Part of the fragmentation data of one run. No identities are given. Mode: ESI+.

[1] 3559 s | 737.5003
- +++ >50%: 292.2993
- ++ 10-50%: 293.3028, 184.0731
- + <10%: 185.0765

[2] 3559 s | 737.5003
- +++ >50%: 292.2932
- ++ 10-50%: 293.2639, 184.0975
- + <10%: 719.7535, 702.7299, 446.4691

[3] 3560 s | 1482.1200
- +++ >50%: 754.6409, 728.6091
- ++ 10-50%: 976.9070, 753.9655, 613.6630, 587.6566, 390.2590, 365.2956, 364.3552
- + <10%: 1002.8635, 755.3746, 752.8337, 736.7030

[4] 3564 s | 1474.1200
- +++ >50%: 746.5932, 605.6096
- ++ 10-50%: 728.5854
- + <10%: 968.9694, 771.6879, 770.5929, 630.5720, 629.6049, 390.3120, 365.3668, 364.2475

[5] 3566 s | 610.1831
- +++ >50%: 355.0698
- ++ 10-50%: 415.0364, 299.0615, 285.0094, 281.0510, 239.0949, 221.0843, 149.0448
- + <10%: 418.9950, 400.9845, 344.9766, 167.0553

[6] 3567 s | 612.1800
- +++ >50%: 357.0670, 355.0696
- ++ 10-50%: 417.0340, 402.9819, 356.0700, 301.0583, 299.0611, 287.0063, 286.0094, 285.0091, 239.0945, 223.0804, 221.0841, 149.0446

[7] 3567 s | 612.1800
- +++ >50%: 357.0577, 355.0985
- ++ 10-50%: 356.0868
- + <10%: 595.1946, 579.1582, 373.0889, 357.7017, 281.0382, 221.0858

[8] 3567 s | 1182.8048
- +++ >50%: 1020.8414, 696.7116
- ++ 10-50%: 1165.2588, 1071.3827, 858.8361, 678.7875
- + <10%: 1149.0647, 1124.0138, 890.6482, 813.7213, 738.8051, 694.9518, 660.7791, 300.2592

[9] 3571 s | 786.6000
- +++ >50%: 184.0105
- ++ 10-50%: 728.5811, 645.6477
- + <10%: 768.7174

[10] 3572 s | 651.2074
- +++ >50%: 633.6501, 632.6740
- ++ 10-50%: 634.6738, 595.5053, 594.4870, 593.5341
- + <10%: 615.7647, 614.7527, 592.7190, 591.6570, 577.4830, 573.5761, 213.1358, 184.1330

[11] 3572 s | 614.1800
- +++ >50%: 359.0648, 357.0669
- ++ 10-50%: 358.0672, 356.0702, 355.0695, 301.0582, 287.0063, 285.0091, 241.0913, 239.0947, 223.0804, 221.0840, 151.0414, 149.0446

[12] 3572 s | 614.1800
- +++ >50%: 359.0937, 358.1098, 357.1355
- ++ 10-50%: 356.1529, 355.1650
- + <10%: 597.1590, 595.9748, 581.1813, 373.1155, 283.1076

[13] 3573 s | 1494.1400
- +++ >50%: 606.5530, 605.5503
- ++ 10-50%: 607.5547

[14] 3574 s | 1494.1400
- +++ >50%: 747.6336, 607.6018, 606.5887, 605.6014
- ++ 10-50%: 748.6100, 746.5883

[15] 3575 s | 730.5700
- +++ >50%: 589.6073, 393.3203, 392.3326, 391.3306, 365.3044
- ++ 10-50%: 712.6560, 711.6633, 394.3238, 390.3170, 367.3116, 366.3120, 364.2883, 339.3072, 338.2945

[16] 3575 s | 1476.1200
- +++ >50%: 747.6572, 607.6124, 606.6147, 605.6169
- ++ 10-50%: 748.6059, 746.5690, 730.6071, 729.6277, 728.5703, 589.6137
- + <10%: 996.8799, 970.9363, 390.3708, 364.2967

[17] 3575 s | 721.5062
- +++ >50%: 184.0730
- ++ 10-50%: 551.3279, 280.2993, 185.0766
- + <10%: 607.3894, 495.2647, 294.3147, 186.0774

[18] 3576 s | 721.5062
- +++ >50%: 663.4866
- ++ 10-50%: 664.4688, 581.6415, 580.6122, 183.9980
- + <10%: 705.6628, 704.7911, 665.5146, 607.4496, 579.6826, 280.2759, 185.0215

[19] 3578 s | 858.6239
- +++ >50%: 196.1511
- ++ 10-50%: 673.7253, 195.0171
- + <10%: 196.7781

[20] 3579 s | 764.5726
- +++ >50%: 665.5372, 584.6498
- ++ 10-50%: 664.5624, 663.5361, 623.6464, 602.6562, 586.7941, 264.2772, 184.0873
- + <10%: 746.8403, 609.4462, 579.6332, 186.1045, 185.0559

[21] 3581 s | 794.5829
- +++ >50%: 751.6125, 653.6040
- ++ 10-50%: 735.6964
- + <10%: 750.9373, 671.7542, 663.4281, 184.1565

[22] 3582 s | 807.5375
- +++ >50%: 666.7334
- ++ 10-50%: 749.5707, 748.7145, 665.7908
- + <10%: 792.7340, 725.7559, 664.4923, 663.4879, 523.4507

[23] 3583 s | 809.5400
- +++ >50%: 750.6804
- ++ 10-50%: 791.6273, 668.6371, 626.7137
- + <10%: 664.6909

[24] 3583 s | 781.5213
- +++ >50%: 640.6685
- ++ 10-50%: 763.7699, 722.6821, 721.6793, 664.5564, 392.4499, 391.3973, 390.3752
- + <10%: 746.7458, 723.7977, 639.6942, 419.4384, 417.3404, 393.3367

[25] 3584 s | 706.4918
- +++ >50%: 184.0730
- ++ 10-50%: 607.3906, 551.3282, 495.2631
- + <10%: 663.4559

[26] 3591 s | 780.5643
- +++ >50%: 391.2922, 390.2945
- ++ 10-50%: 762.6080, 639.7157
- + <10%: 721.5219, 665.5399, 663.6014, 416.3391, 392.3369

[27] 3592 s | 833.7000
- +++ >50%: 184.0291
- ++ 10-50%: 815.7576, 185.0035
- + <10%: 185.9798

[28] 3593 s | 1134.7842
- +++ >50%: 972.7983, 648.7783, 630.6538, 629.6698
- ++ 10-50%: 1116.8650, 882.6494, 810.9250, 792.8896, 647.6156, 624.5827, 608.5635
- + <10%: 970.7466, 632.7694

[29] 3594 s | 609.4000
- +++ >50%: 497.2720
- ++ 10-50%: 553.3349, 496.2687, 441.2095, 440.2062
- + <10%: 552.3259, 495.2561

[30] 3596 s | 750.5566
- +++ >50%: 707.6238, 663.5033
- ++ 10-50%: 609.6937, 608.6316, 607.6690, 390.3994
- + <10%: 386.3578, 361.3080

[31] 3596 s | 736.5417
- +++ >50%: 292.2992, 266.2838, 184.0731
- ++ 10-50%: 607.3890, 551.3273, 495.2776, 185.0776
- + <10%: 663.4570, 603.7234, 495.2290, 319.9644, 228.8155, 188.8404, 186.0777

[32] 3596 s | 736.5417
- +++ >50%: 663.4479
- ++ 10-50%: 664.4989, 266.2215
- + <10%: 693.6389, 607.5001, 292.3140, 184.0621

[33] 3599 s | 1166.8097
- +++ >50%: 1004.8284, 680.8063
- ++ 10-50%: 1149.1892, 1130.9434, 986.9606, 842.7260, 604.7797, 540.6095, 490.3582
- + <10%: 929.0823, 662.9711, 607.1232, 564.3491

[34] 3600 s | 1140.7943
- +++ >50%: 1060.1870, 978.9182, 816.8143, 654.7324
- ++ 10-50%: 1124.0042, 1123.0247, 1081.1271, 1078.9836, 1020.7087, 979.9606, 817.8301, 653.7744, 493.0480
- + <10%: 810.5569

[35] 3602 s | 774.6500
- +++ >50%: 633.6765
- ++ 10-50%: 632.6711, 184.0460
- + <10%: 756.7563, 631.6592, 184.9963

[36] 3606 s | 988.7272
- +++ >50%: 970.7689
- ++ 10-50%: 646.6494
- + <10%: 808.7968

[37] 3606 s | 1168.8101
- +++ >50%: 1150.9496, 682.7875
- ++ 10-50%: 1168.8121, 1132.7689, 1108.9573, 1006.9062, 1005.2593, 828.5773, 799.9115, 789.9547, 707.0355, 614.3484, 606.2653, 387.2580

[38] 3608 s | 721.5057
- +++ >50%: 580.6069, 184.0777
- ++ 10-50%: 703.7518, 664.6436, 579.6906, 185.0354
- + <10%: 705.0342, 702.8607, 665.9082, 663.6307, 578.7272, 525.6216, 186.2030

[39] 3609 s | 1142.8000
- +++ >50%: 656.6777, 540.4517
- ++ 10-50%: 1125.1199, 980.9819, 980.1608, 962.9314, 945.1293, 900.3599, 694.8699, 638.7080, 637.7191, 636.8541, 541.8680, 264.2853

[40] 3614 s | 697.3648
- +++ >50%: 680.2807, 323.2976
- ++ 10-50%: 340.0168
- + <10%: 679.0247

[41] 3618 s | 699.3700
- +++ >50%: 682.3916
- ++ 10-50%: 681.2545, 342.1761
- + <10%: 683.1476, 341.1229, 340.1329

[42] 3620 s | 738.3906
- +++ >50%: 267.2870, 266.2838
- ++ 10-50%: 607.3882, 295.3179, 294.3154, 268.2905, 264.2683
- + <10%: 695.4995, 551.3333, 495.2658, 296.3208, 164.0076

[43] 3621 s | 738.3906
- +++ >50%: 695.5541, 663.6117, 267.2722, 266.2400
- ++ 10-50%: 720.7031, 694.6226, 558.5361, 390.3643, 294.3192, 264.3177
- + <10%: 721.6476, 662.9867, 583.5911, 482.4923

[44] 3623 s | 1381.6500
- +++ >50%: 1015.7435
- ++ 10-50%: 1177.7953, 1016.7438, 1014.7437, 388.1196
- + <10%: 1269.9207, 1178.8036, 1154.8169, 785.8868, 730.2432, 719.5985, 625.9284, 547.8474, 233.2090

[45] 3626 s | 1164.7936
- +++ >50%: 1002.9692, 678.7080
- ++ 10-50%: 1148.1444, 1146.8262, 1122.9705, 1099.9171, 1023.9104, 1004.0532, 840.8147, 570.4671, 553.3529, 508.3167, 333.3384, 302.2559

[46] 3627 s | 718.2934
- +++ >50%: 577.5931
- ++ 10-50%: 699.6617, 379.3256, 378.2886, 184.0359
- + <10%: 700.6394, 576.5930, 393.3266, 392.3063, 365.2603, 364.2763, 340.3033, 339.3232

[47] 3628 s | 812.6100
- +++ >50%: 184.0256
- ++ 10-50%: 754.6141, 753.6389, 725.5435, 671.7416, 627.6117, 605.6088, 207.9706
- + <10%: 794.8436, 769.6652, 714.7405, 184.8200

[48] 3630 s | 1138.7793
- +++ >50%: 1121.0176, 976.7949, 652.7692
- ++ 10-50%: 1122.1035, 1079.1047, 1067.9811, 975.0381, 867.5959, 809.6215, 780.8367, 673.6637, 631.9299, 553.5001, 498.4537

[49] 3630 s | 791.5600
- +++ >50%: 184.0729
- ++ 10-50%: 186.0774, 185.0767

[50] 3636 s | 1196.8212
- +++ >50%: 1179.0463, 1120.9711, 1034.8209, 710.6819
- ++ 10-50%: 1180.4324, 1153.0300, 1138.8110, 1137.7764, 872.7766, 854.8975, 783.1855, 692.9171, 616.6552
- + <10%: 1038.9897

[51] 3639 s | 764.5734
- +++ >50%: 721.6047
- ++ 10-50%: 746.6290, 665.4094, 623.7749, 579.6930, 293.3564, 292.3255, 184.1042
- + <10%: 720.9534, 706.8081, 641.7678, 584.5515, 577.7863, 185.1781

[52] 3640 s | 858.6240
- +++ >50%: 673.6660
- ++ 10-50%: 196.1449, 184.0626
- + <10%: 799.7280

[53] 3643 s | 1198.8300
- +++ >50%: 1036.9015
- ++ 10-50%: 1180.9635, 1171.4033, 1162.9937, 1140.0424, 1138.9296, 1036.2375, 996.9382, 972.6526, 902.7144, 874.9565, 873.9061, 713.0953, 711.7878

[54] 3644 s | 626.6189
- +++ >50%: 608.6286
- ++ 10-50%: 609.5278, 570.5797, 568.6307
- + <10%: 591.7050, 590.7139, 582.5610, 569.5737, 482.5784, 454.4703, 340.3669, 339.3969

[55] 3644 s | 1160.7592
- +++ >50%: 998.8566
- ++ 10-50%: 999.8781
- + <10%: 998.0145

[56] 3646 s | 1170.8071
- +++ >50%: 1008.8643, 684.8129
- ++ 10-50%: 1153.1021, 1134.8993, 846.8346, 683.7845, 594.6364, 544.5565
- + <10%: 1111.9163, 991.0388, 833.3856, 590.7358, 542.5418, 300.2586

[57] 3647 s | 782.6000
- +++ >50%: 641.6638
- ++ 10-50%: 392.3244, 391.3318, 390.3439
- + <10%: 764.6699, 723.5781, 393.3307

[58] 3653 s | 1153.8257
- +++ >50%: 830.8705, 668.8479, 498.3823
- ++ 10-50%: 1143.7310, 1013.6377, 993.7048, 992.9752, 812.9102, 667.7340, 666.8699, 660.4808, 631.3591, 495.3596, 283.3473

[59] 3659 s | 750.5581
- +++ >50%: 707.6198, 184.0298
- ++ 10-50%: 732.4709, 663.5420, 609.6966, 390.3450, 185.0781
- + <10%: 459.3996, 361.2963, 186.0777

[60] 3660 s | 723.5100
- +++ >50%: 706.5602, 664.6127
- ++ 10-50%: 705.6196, 704.6901, 667.6813, 663.6571, 625.6205, 599.6930, 579.5431, 184.1380
- + <10%: 679.6494, 665.7072, 662.3707, 551.6192

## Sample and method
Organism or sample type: Homo sapiens
Mass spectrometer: LTQ Orbitrap Velos
Sample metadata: time: 0 h; material: primary human airway epithelial cells; method: lipidomics, positive mode, LTQ Orbitrap Velos, HSS T3 column; extract: MPLEx chloroform/methanol, organic phase; treatment: icMERS-CoV infection
Data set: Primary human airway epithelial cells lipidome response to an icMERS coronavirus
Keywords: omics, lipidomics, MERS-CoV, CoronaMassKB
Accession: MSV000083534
